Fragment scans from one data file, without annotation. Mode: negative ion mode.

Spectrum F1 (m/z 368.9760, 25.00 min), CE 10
168.9888/8
218.9856/4
368.9757/100

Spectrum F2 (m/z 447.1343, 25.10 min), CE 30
78.9595/1
140.0119/1
225.0078/4
226.0076/1
403.3211/3
403.3566/1
429.3366/1
447.1338/100

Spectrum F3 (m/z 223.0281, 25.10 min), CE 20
96.9598/1
223.0281/100

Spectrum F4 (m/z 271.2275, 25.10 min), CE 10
270.7781/2
271.2274/100

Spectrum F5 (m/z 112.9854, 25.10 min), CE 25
68.9956/100

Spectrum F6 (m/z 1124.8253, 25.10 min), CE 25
339.2339/100
340.2374/11

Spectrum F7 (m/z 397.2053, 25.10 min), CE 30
96.9602/21
397.2048/100

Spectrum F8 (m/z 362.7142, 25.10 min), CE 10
318.9796/2
344.8641/1
362.7139/100

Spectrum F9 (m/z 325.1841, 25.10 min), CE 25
281.2486/1
325.1840/100

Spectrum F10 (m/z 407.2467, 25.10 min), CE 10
406.2712/1
406.3035/7
406.3388/2
406.3714/1
407.2466/100
407.2771/5
407.3143/8
407.3509/3

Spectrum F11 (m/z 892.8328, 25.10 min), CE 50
78.9587/4
225.2221/100
226.2253/8
271.2276/64
272.2313/6

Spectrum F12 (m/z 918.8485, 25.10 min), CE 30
112.9858/4
225.2225/5
271.2279/100
272.2314/10

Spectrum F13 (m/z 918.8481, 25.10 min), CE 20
271.2282/100
272.2316/10

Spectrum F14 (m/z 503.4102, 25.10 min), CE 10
502.3549/1
503.3374/6
503.3432/1
503.3752/2
503.4096/100

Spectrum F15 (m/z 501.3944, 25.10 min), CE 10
500.3797/1
501.3215/3
501.3604/1
501.3940/100

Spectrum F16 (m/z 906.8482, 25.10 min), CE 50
78.9587/3
225.2222/100
226.2256/9
271.2277/55
272.2314/5

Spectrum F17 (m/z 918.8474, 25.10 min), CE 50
225.2222/100
226.2255/8
271.2277/55
272.2308/4

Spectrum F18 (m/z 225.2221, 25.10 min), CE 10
224.8034/1
225.0254/1
225.2220/100

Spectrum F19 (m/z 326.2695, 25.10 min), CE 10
325.1835/5
325.2740/2
326.1868/8
326.2694/100

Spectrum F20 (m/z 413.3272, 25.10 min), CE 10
368.9760/1
413.3268/100

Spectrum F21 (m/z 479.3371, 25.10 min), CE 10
255.2325/1
479.3372/100

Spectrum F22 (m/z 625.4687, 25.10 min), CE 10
607.4606/1
625.4678/100

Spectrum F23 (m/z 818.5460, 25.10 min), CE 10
102.9558/4
279.2316/2
750.5381/2
758.5655/6
768.5527/71
769.5552/20
818.5430/100

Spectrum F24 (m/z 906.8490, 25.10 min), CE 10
271.2276/100
272.2310/12

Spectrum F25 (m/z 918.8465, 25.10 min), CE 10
271.2277/100
272.2311/9

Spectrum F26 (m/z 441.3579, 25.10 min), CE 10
440.3457/3
441.3574/100

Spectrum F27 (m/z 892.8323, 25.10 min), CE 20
271.2277/100
272.2310/10
303.2328/4

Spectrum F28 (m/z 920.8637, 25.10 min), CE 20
271.2269/100
272.2303/11

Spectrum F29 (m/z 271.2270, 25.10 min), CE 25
225.2216/86
226.2251/13
271.2269/100

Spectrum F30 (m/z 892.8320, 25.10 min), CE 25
271.2276/100
272.2310/9
303.2328/7

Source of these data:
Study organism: Homo sapiens
Study: Recurrent unidentified spectra of human plasma (consensus spectra)
